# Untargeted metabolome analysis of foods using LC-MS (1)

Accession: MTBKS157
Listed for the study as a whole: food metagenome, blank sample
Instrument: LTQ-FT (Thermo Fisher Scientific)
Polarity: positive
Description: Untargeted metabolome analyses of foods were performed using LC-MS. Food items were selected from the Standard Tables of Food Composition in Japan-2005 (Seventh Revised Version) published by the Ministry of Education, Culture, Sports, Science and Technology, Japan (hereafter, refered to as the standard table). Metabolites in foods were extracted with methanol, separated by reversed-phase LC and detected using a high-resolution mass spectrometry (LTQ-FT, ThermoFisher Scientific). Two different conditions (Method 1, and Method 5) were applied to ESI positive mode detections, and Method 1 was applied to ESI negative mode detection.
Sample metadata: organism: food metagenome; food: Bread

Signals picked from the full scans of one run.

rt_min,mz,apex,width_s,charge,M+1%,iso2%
35.26,409.996,1.4e5,31,-,-,-
35.34,652.360,1.6e5,15,-,-,-
35.51,667.285,6.0e5,26,2,55,-
35.51,667.035,4.7e5,26,2,110,-
35.51,889.716,1.5e5,21,-,-,-
35.51,889.043,1.3e5,21,1,77,-
35.59,710.883,1.3e5,21,2,58,-
35.69,659.659,1.1e5,21,3,106,-
35.77,670.619,1.1e6,32,-,-,-
35.96,651.362,1.3e5,22,-,-,-
36.14,539.323,1.4e5,33,-,-,-
36.32,801.676,1.4e5,22,-,-,-
36.50,760.913,2.1e5,26,-,-,-
36.50,575.343,1.9e5,21,-,-,-
36.50,650.948,1.2e5,16,-,-,-
36.59,720.399,2.0e6,31,2,54,-
36.59,720.148,1.3e6,15,2,139,-
36.59,960.196,4.3e5,15,-,-,-
36.59,586.129,2.8e5,21,-,-,-
36.59,618.539,2.5e5,21,-,-,-
36.59,618.739,2.0e5,21,-,-,-
36.59,698.517,1.9e5,32,-,-,-
36.59,698.717,1.8e5,21,-,-,-
36.59,618.339,1.3e5,21,-,-,-
36.59,618.940,1.3e5,21,-,-,-
36.67,553.718,7.9e5,20,-,-,-
36.67,553.919,7.0e5,20,-,-,-
36.67,553.517,5.3e5,20,-,-,-
36.67,691.895,4.3e5,20,2,45,-
36.67,554.119,3.7e5,20,-,-,-
36.67,691.645,2.9e5,20,2,125,-
36.67,586.329,1.9e5,20,-,-,-
36.67,554.320,1.6e5,20,-,-,-
36.67,585.928,1.4e5,20,-,-,-
36.67,732.411,1.2e5,20,-,-,-
36.67,586.530,1.2e5,20,-,-,-
36.84,766.407,1.9e5,30,3,129,-
37.24,704.956,2.7e5,18,-,-,-
37.24,704.758,2.4e5,18,-,-,-
37.24,705.360,1.7e5,18,-,-,-
37.48,487.930,2.4e5,19,-,-,-
37.48,433.245,2.0e5,24,-,-,-
37.48,759.920,1.2e5,19,-,-,-
37.56,678.893,9.2e5,19,2,78,-
37.79,709.813,4.4e5,19,2,50,-
37.79,709.562,2.7e5,19,2,135,-
37.79,707.962,1.3e5,14,-,-,-
37.88,750.085,5.6e5,29,-,-,-
37.88,562.656,1.1e5,15,-,-,-
37.96,629.996,2.4e5,16,3,104,-
38.23,377.145,1.4e5,27,-,-,-
38.41,707.137,2.5e5,26,-,-,-
38.41,985.684,1.2e5,21,-,-,-
38.49,695.558,8.7e5,21,2,57,-
38.49,695.306,5.7e5,21,2,122,-
38.49,927.743,1.8e5,21,-,-,-
38.49,926.742,1.8e5,21,3,142,-
38.57,1116.601,2.1e5,21,-,-,-
38.57,1115.929,1.2e5,21,1,108,-
38.83,1073.577,1.8e5,15,-,-,-
38.91,656.330,5.6e5,19,-,-,-
38.91,656.130,4.9e5,19,-,-,-
38.91,820.162,4.7e5,15,-,-,-
38.91,656.530,4.4e5,19,-,-,-
38.91,655.930,3.1e5,19,1,40,-
38.91,819.660,2.4e5,19,-,-,-
38.91,820.661,2.1e5,15,-,-,-
38.91,688.941,1.1e5,19,-,-,-
38.99,548.643,4.3e5,20,3,95,-
38.99,819.911,4.1e5,25,2,90,-
38.99,757.417,3.4e5,15,-,-,-
39.08,643.612,7.3e5,16,-,-,-
39.08,643.361,4.9e5,16,2,116,-
39.08,757.166,3.8e5,15,-,-,-
39.08,857.479,2.5e5,16,3,134,-
39.08,515.091,2.4e5,16,-,-,-
39.08,1084.909,2.2e5,16,-,-,-
39.08,756.916,2.0e5,20,-,-,-
39.16,1030.559,8.4e5,25,3,173,-
39.16,773.420,2.3e5,21,-,-,-
39.16,773.169,1.2e5,21,2,143,-
39.34,565.156,2.3e5,31,1,28,-
39.34,638.924,2.2e5,16,-,-,-
39.34,798.402,2.0e5,21,-,-,-
39.34,797.904,1.2e5,16,-,-,-
39.52,659.134,1.1e5,13,-,-,-
39.85,755.867,1.3e5,23,1,70,-
39.92,756.119,2.0e5,23,-,-,-
39.92,756.368,1.9e5,19,2,46,-
40.52,454.234,4.0e5,26,1,25,-
40.68,305.161,2.6e5,24,-,-,-
40.68,643.364,1.8e5,14,2,67,-
40.83,570.810,1.3e5,14,-,-,-
41.09,857.793,1.2e5,20,-,-,-
41.45,570.310,5.5e5,15,3,56,-
41.62,178.086,1.2e5,28,-,-,-
41.70,584.330,4.7e5,18,2,67,-
41.90,810.919,2.1e5,19,2,79,-
42.08,564.306,3.2e5,15,-,-,-
42.25,729.892,1.3e6,20,2,86,-
42.25,632.857,6.3e5,20,2,73,-
42.33,859.446,3.5e5,20,2,88,-
42.58,700.393,4.3e5,25,-,-,-
42.58,700.142,3.1e5,19,2,112,-
42.58,933.522,1.1e5,25,-,-,-
42.75,778.419,2.0e6,20,2,92,-
42.75,519.281,2.4e5,20,3,88,-
42.83,438.239,2.2e5,23,1,33,-
43.11,828.943,3.3e5,14,2,94,-
43.33,468.250,9.6e5,16,1,28,5
43.78,498.261,4.5e5,18,1,32,-
43.98,688.425,4.3e5,13,-,-,-
44.04,635.793,1.5e5,14,2,42,-
44.04,1208.240,1.4e5,14,-,-,-
45.00,665.857,1.5e5,12,2,60,-
45.17,992.802,5.8e5,18,2,76,-
45.17,993.053,5.5e5,18,2,64,-
45.17,992.557,1.6e5,20,-,-,-
45.33,834.959,4.6e5,15,-,-,-
45.37,959.674,1.2e5,32,-,-,-
45.64,519.211,1.3e5,67,-,-,-
45.71,562.070,1.5e5,99,-,-,-
45.71,789.191,1.5e5,25,-,-,-
45.74,612.644,1.8e5,69,-,-,-
45.74,1124.104,1.5e5,29,-,-,-
45.74,964.824,1.5e5,50,-,-,-
45.74,747.084,1.5e5,43,-,-,-
45.74,516.971,1.2e5,44,-,-,-
45.77,613.823,2.2e5,17,-,-,-
45.77,1122.355,1.3e5,13,-,-,-
45.77,610.561,1.2e5,28,-,-,-
45.80,517.714,1.6e5,122,-,-,-
45.80,959.668,1.3e5,39,-,-,-
45.85,562.951,1.9e5,77,-,-,-
45.85,962.238,1.6e5,162,-,-,-
45.89,677.022,1.4e5,46,-,-,-
45.92,964.828,1.8e5,12,-,-,-
46.09,639.847,1.3e5,12,-,-,-
46.22,982.509,1.6e5,22,-,-,-
46.25,982.262,1.8e5,18,2,63,-
46.25,560.318,1.5e5,81,-,-,-
46.25,1120.595,1.5e5,14,-,-,-
46.28,750.203,1.9e5,110,-,-,-
46.28,982.247,1.1e5,14,2,100,-
46.33,964.816,1.7e5,18,-,-,-
46.36,613.818,2.3e5,47,-,-,-
46.36,614.739,1.7e5,105,-,-,-
46.36,967.414,1.5e5,12,-,-,-
46.36,516.969,1.1e5,20,-,-,-
46.39,748.639,1.4e5,79,-,-,-
46.39,959.660,1.2e5,10,-,-,-
46.39,394.604,1.2e5,21,-,-,-
46.45,1381.101,1.8e5,32,-,-,-
46.52,967.422,1.2e5,25,-,-,-
46.66,688.372,2.4e5,17,2,94,-
46.66,1120.608,1.2e5,37,-,-,-
47.06,1381.091,1.4e5,11,-,-,-
47.06,967.407,1.3e5,44,-,-,-
47.09,677.019,1.2e5,67,-,-,-
47.09,562.072,1.2e5,43,-,-,-
47.16,394.621,1.2e5,39,-,-,-
47.32,891.501,4.3e5,16,2,101,-
47.32,594.668,1.7e5,14,3,97,-
47.46,996.050,1.9e5,13,-,-,-
47.46,996.651,1.5e5,11,-,-,-
47.46,995.852,1.2e5,11,-,-,-
47.52,1127.624,1.1e5,18,-,-,-
47.56,1122.354,1.4e5,30,-,-,-
47.73,1120.610,1.3e5,41,-,-,-
47.77,1499.938,1.5e5,27,-,-,-
47.80,613.837,1.8e5,18,-,-,-
47.91,845.452,3.5e5,12,2,105,-
47.97,1038.577,2.9e5,14,-,-,-
47.97,1039.249,2.3e5,15,-,-,-
48.04,941.539,3.2e5,12,-,-,-
48.15,1120.612,1.7e5,46,-,-,-
48.15,613.687,1.1e5,31,-,-,-
48.18,562.949,2.5e5,48,-,-,-
48.21,614.737,2.7e5,50,-,-,-
48.21,560.321,2.2e5,53,-,-,-
48.21,677.017,2.1e5,58,-,-,-
48.21,516.972,1.8e5,64,-,-,-
48.26,519.210,2.1e5,58,-,-,-
48.26,747.088,1.8e5,88,-,-,-
48.29,1401.821,2.5e5,19,-,-,-
48.29,563.833,1.9e5,44,-,-,-
48.29,518.836,1.2e5,54,-,-,-
48.32,964.821,2.9e5,69,-,-,-
48.32,962.246,2.8e5,36,-,-,-
48.32,967.417,2.2e5,64,-,-,-
48.32,562.070,2.1e5,27,-,-,-
48.32,847.060,1.4e5,23,-,-,-
48.38,517.716,2.5e5,41,-,-,-
48.38,561.193,2.3e5,44,-,-,-
48.41,610.564,1.6e5,81,-,-,-
48.41,675.748,1.5e5,21,-,-,-
48.44,750.202,2.3e5,98,-,-,-
48.65,1217.585,1.9e5,13,-,-,-
48.68,1348.951,1.5e5,22,-,-,-
48.74,1477.112,2.6e5,16,-,-,-
